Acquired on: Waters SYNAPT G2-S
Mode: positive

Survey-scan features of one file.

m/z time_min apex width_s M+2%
1170.760 6.03 4.2e4 5 -
1112.137 6.03 3.9e4 6 -
1111.958 6.03 3.7e4 14 -
1107.838 6.03 3.1e4 6 -
1166.896 6.03 3.1e4 7 -
1099.422 6.03 2.9e4 6 -
1168.138 6.03 2.5e4 6 -
1170.958 6.03 2.4e4 8 -
1101.003 6.03 2.0e4 8 -
1112.200 6.05 7.0e4 6 -
1112.317 6.05 6.8e4 6 -
1181.699 6.05 4.9e4 6 -
1181.505 6.05 3.6e4 5 -
1050.799 6.05 2.4e4 9 -
1182.213 6.05 2.3e4 6 -
1106.478 6.05 2.0e4 6 -
1049.291 6.05 1.9e4 12 -
1111.720 6.05 1.5e4 12 -
1112.726 6.07 1.7e4 5 -
1050.519 6.10 5.1e4 8 -
1036.690 6.10 2.7e4 6 -
1169.191 6.10 2.7e4 8 -
1100.365 6.10 2.6e4 6 -
1112.661 6.10 2.5e4 6 -
1112.373 6.12 5.5e4 11 -
1169.946 6.12 1.3e4 8 -
1040.569 6.14 3.9e4 5 -
1182.088 6.14 3.6e4 7 -
1112.484 6.14 3.3e4 9 -
1040.120 6.14 2.6e4 6 -
1036.836 6.14 2.2e4 7 -
1050.458 6.14 1.9e4 7 -
1111.836 6.14 1.8e4 9 -
1051.074 6.14 1.6e4 8 -
1097.851 6.14 1.5e4 10 -
1037.023 6.14 1.4e4 8 -
1098.070 6.14 1.4e4 6 -
1169.327 6.15 3.4e4 8 -
1036.956 6.15 2.9e4 7 -
1097.584 6.15 1.9e4 8 -
1101.550 6.17 4.1e4 9 -
1112.076 6.17 2.9e4 6 -
984.750 6.17 1.9e4 6 -
1097.769 6.22 3.0e4 10 -
1097.654 6.22 2.8e4 6 -
1101.307 6.22 2.3e4 11 -
1112.193 6.23 2.4e4 4 -
1097.505 6.23 1.9e4 6 -
1166.327 6.23 1.8e4 6 -
995.547 6.23 1.7e4 7 -
1166.197 6.23 1.6e4 5 -
1170.391 6.23 1.6e4 5 -
1181.776 6.23 1.3e4 3 -
1166.262 6.23 1.2e4 5 -
1101.602 6.23 1.2e4 5 -
985.592 6.23 9.8e3 14 -
1170.700 6.23 9.3e3 5 -
1039.506 6.27 2.0e4 6 -
1040.402 6.27 1.8e4 6 -
995.283 6.27 1.7e4 4 -
1036.735 6.27 8.7e3 5 -
1039.003 6.27 8.6e3 7 -
1040.571 6.28 2.8e4 7 -
1039.454 6.28 2.4e4 4 -
1040.290 6.28 2.2e4 6 -
1100.665 6.28 1.7e4 7 -
1097.954 6.28 1.7e4 4 -
1039.632 6.28 1.4e4 4 -
1040.790 6.28 9.1e3 5 -
1036.684 6.28 8.2e3 6 -
1040.182 6.30 3.2e4 8 -
1169.326 6.30 2.8e4 4 -
1170.378 6.30 2.5e4 6 -
1036.789 6.30 1.9e4 6 -
1169.583 6.30 1.5e4 7 -
1170.511 6.30 1.2e4 5 -
1166.385 6.30 9.7e3 7 -
1101.362 6.34 3.6e4 4 -
1170.240 6.34 1.9e4 7 -
1170.701 6.34 1.3e4 7 -
1169.386 6.34 1.1e4 5 -
985.696 6.34 1.1e4 4 -
1098.062 6.34 1.0e4 9 -
936.359 6.34 9.5e3 5 -
1169.023 6.34 8.5e3 6 -
985.963 6.34 8.5e3 6 -
1181.522 6.34 8.5e3 6 -
1100.888 6.34 8.2e3 7 -
1181.757 6.34 8.1e3 6 -
1097.597 6.35 2.0e4 7 -
1101.541 6.35 1.5e4 7 -
1097.893 6.35 1.2e4 7 -
1101.423 6.35 1.1e4 7 -
936.405 6.35 8.5e3 9 -
1040.289 6.39 2.2e4 5 -
1036.629 6.39 1.6e4 5 -
1097.480 6.39 1.4e4 8 -
1040.624 6.39 1.2e4 5 -
1040.455 6.39 1.1e4 5 -
1039.447 6.39 1.1e4 5 -
1040.514 6.39 9.0e3 6 -
1039.342 6.39 8.7e3 4 -
1100.531 6.40 1.4e4 7 -
1100.369 6.40 1.2e4 7 -
985.809 6.46 1.5e4 6 -
982.277 6.46 9.9e3 5 -
985.748 6.48 1.5e4 5 -
982.374 6.48 8.0e3 6 -
1039.715 6.50 1.7e4 7 -
1040.449 6.50 9.6e3 5 -
1040.131 6.50 8.4e3 7 -
1036.898 6.50 8.2e3 5 -
1170.374 6.54 2.1e4 5 -
1112.607 6.54 1.9e4 11 -
1170.642 6.54 1.7e4 7 -
1165.891 6.54 1.6e4 7 -
1097.607 6.54 1.6e4 4 -
1100.593 6.54 1.3e4 4 -
1101.547 6.54 1.2e4 4 -
1098.067 6.54 1.2e4 6 -
1100.782 6.54 1.1e4 4 -
1101.416 6.54 9.3e3 4 -
1050.578 6.54 8.3e3 10 -
1170.575 6.54 8.2e3 5 -
1036.622 6.55 2.4e4 5 -
1170.271 6.55 2.1e4 4 -
1169.454 6.55 1.8e4 6 -
1039.227 6.55 1.2e4 8 -
1040.406 6.55 9.9e3 5 -
1169.135 6.55 9.4e3 4 -
1036.795 6.55 9.2e3 5 -
1036.852 6.55 9.1e3 4 -
1169.887 6.55 8.6e3 6 -
985.492 6.57 1.8e4 6 -
984.639 6.57 1.4e4 4 -
1169.501 6.60 1.5e4 4 -
1170.219 6.60 1.2e4 3 -
1170.016 6.60 8.8e3 4 -
1166.136 6.60 8.4e3 5 -
1170.130 6.66 1.5e4 4 -
1170.325 6.66 1.2e4 5 -
1166.261 6.66 7.7e3 8 -
1170.189 6.66 7.6e3 11 -
1181.788 6.67 1.5e4 8 -
1181.396 6.67 9.1e3 15 -
1166.324 6.69 1.9e4 5 -
1170.453 6.69 8.9e3 5 -
1036.734 6.71 1.2e4 7 -
1039.284 6.79 1.7e4 6 -
1037.118 6.79 7.8e3 7 -
1040.893 6.79 7.6e3 8 -
1181.828 6.87 1.1e4 4 -
1182.084 6.87 8.3e3 4 -
240.233 6.98 1.2e4 4 -
346.169 7.18 2.3e4 7 6
376.260 7.19 7.7e3 3 -
230.248 7.26 2.2e4 5 -
268.264 7.51 8.5e3 4 -
337.105 7.56 1.3e4 4 -
354.285 7.64 1.3e4 3 -
304.300 7.73 2.9e4 4 -
258.279 7.75 1.3e4 4 -
332.331 7.95 4.0e4 4 -
520.340 7.95 3.5e4 4 -
332.331 8.03 9.1e4 4 2
365.136 8.11 1.1e4 6 -
332.331 8.15 4.2e5 4 2
402.358 8.16 2.3e4 3 -
421.232 8.16 2.1e4 3 -
399.250 8.16 1.9e4 3 -
437.206 8.16 7.7e3 3 -
489.209 8.18 1.1e4 3 -
644.457 8.18 1.1e4 8 9
505.183 8.18 9.4e3 3 -
688.483 8.18 8.2e3 7 12
496.339 8.20 4.4e4 3 -
284.331 8.22 4.3e4 3 1
517.334 8.22 1.2e4 4 -
600.431 8.22 1.2e4 8 9
556.405 8.22 8.5e3 8 5
326.378 8.30 3.6e4 4 -
522.355 8.32 8.3e3 5 -
482.360 8.36 2.2e4 4 -
360.362 8.40 2.7e4 4 3
360.362 8.52 1.1e5 4 3
430.389 8.55 1.7e4 4 5
566.381 8.57 8.3e3 6 7
556.442 8.75 1.2e4 4 -
524.371 8.77 1.7e4 4 -
468.389 8.77 1.3e4 3 -
512.415 8.77 1.1e4 3 -
363.310 8.79 1.3e4 4 -
269.100 8.86 1.1e4 5 -
377.326 9.06 9.4e3 4 -
421.352 9.06 7.5e3 4 -
726.535 9.31 8.5e3 8 12
391.342 9.32 9.0e3 4 -
682.510 9.32 8.2e3 9 10
368.425 9.36 7.7e3 5 -
645.464 9.63 7.8e3 5 -
623.451 9.65 8.6e3 3 -
579.425 9.66 1.3e4 4 -
601.438 9.66 9.7e3 3 -
557.412 9.68 1.3e4 5 -
535.400 9.71 8.1e3 5 -
429.240 9.95 2.6e4 5 -
413.266 9.95 2.5e4 5 -
393.298 9.98 8.5e3 5 -
550.628 10.25 7.0e4 9 7
659.481 10.31 7.9e3 8 -
637.467 10.33 8.9e3 4 -
615.454 10.35 1.1e4 4 -
441.297 10.35 8.6e3 17 5
457.271 10.35 7.7e3 16 -
593.441 10.37 1.3e4 4 -
571.428 10.38 9.7e3 4 -
549.415 10.40 8.3e3 5 -
826.625 10.63 9.2e3 9 13
509.324 10.67 4.2e4 4 10
493.350 10.67 2.3e4 4 6
327.253 10.67 1.4e4 4 -
488.394 10.67 8.8e3 4 -
782.598 10.72 9.7e3 10 14
663.453 11.22 1.3e4 7 13
685.435 11.22 9.9e3 7 11
701.409 11.22 9.3e3 7 16
537.355 11.59 9.0e4 5 10
521.381 11.59 4.8e4 5 4
516.426 11.59 3.4e4 5 5
355.284 11.59 2.1e4 5 -
327.253 11.59 9.2e3 5 -
1019.773 11.59 8.4e3 4 -
522.597 12.41 1.4e4 8 8
565.386 12.90 4.8e4 6 10
549.413 12.90 2.8e4 6 6
544.457 12.90 1.8e4 6 7
355.285 12.90 8.3e3 6 -
792.589 13.02 1.7e4 9 13
323.058 13.02 8.9e3 4 -
214.918 13.10 3.3e4 3 -
139.988 13.10 1.1e4 3 -
1169.135 13.15 1.7e4 6 -
1169.011 13.15 1.1e4 9 -
1101.544 13.15 9.4e3 7 -
1101.602 13.15 8.9e3 7 -
1097.778 13.15 8.7e3 8 -
1039.401 13.15 8.6e3 6 -
1036.677 13.15 8.2e3 5 -
935.714 13.17 3.1e4 5 -
1169.584 13.17 2.9e4 8 -
1169.385 13.17 2.9e4 6 -
1166.518 13.17 2.9e4 8 -
1166.446 13.17 2.9e4 8 -
1100.723 13.17 2.7e4 5 -
1097.662 13.17 2.5e4 7 -
1100.477 13.17 2.3e4 5 -
1112.383 13.17 2.2e4 5 -
1112.196 13.17 1.9e4 5 -
1170.318 13.17 1.6e4 6 -
1100.190 13.17 1.6e4 7 -
1101.311 13.17 1.5e4 5 -
1181.704 13.17 1.5e4 6 -
1100.251 13.17 1.4e4 5 -
1170.640 13.17 1.3e4 5 -
935.513 13.17 1.3e4 4 -
1099.779 13.17 1.2e4 5 54
1101.366 13.17 1.2e4 7 -
1181.446 13.17 1.1e4 5 -
1036.792 13.17 1.1e4 5 -
1097.895 13.17 1.1e4 5 -
1100.421 13.17 9.5e3 5 -
1036.736 13.17 9.0e3 7 -
985.538 13.17 8.8e3 7 -
1036.846 13.17 8.6e3 6 -
1040.457 13.17 8.3e3 6 -
984.800 13.17 8.3e3 7 -
936.365 13.17 7.8e3 5 -
982.327 13.17 7.7e3 6 -
1040.292 13.17 7.7e3 5 -
1169.205 13.20 3.3e4 5 -
1170.157 13.20 2.6e4 6 -
1166.140 13.20 9.8e3 7 -
985.700 13.22 1.5e4 8 -
985.642 13.22 9.4e3 8 -
1097.723 13.23 2.2e4 7 -
1100.843 13.23 2.1e4 4 -
1097.952 13.23 1.8e4 3 -
982.174 13.23 1.4e4 8 -
1101.252 13.23 1.3e4 4 -
1100.372 13.23 1.3e4 9 -
1169.692 13.23 1.3e4 11 -
1166.078 13.23 1.2e4 8 -
113.964 13.23 1.1e4 11 -
1101.663 13.23 1.0e4 7 -
1166.326 13.23 9.1e3 7 -
1101.186 13.23 7.9e3 11 -
985.952 13.23 7.7e3 8 -
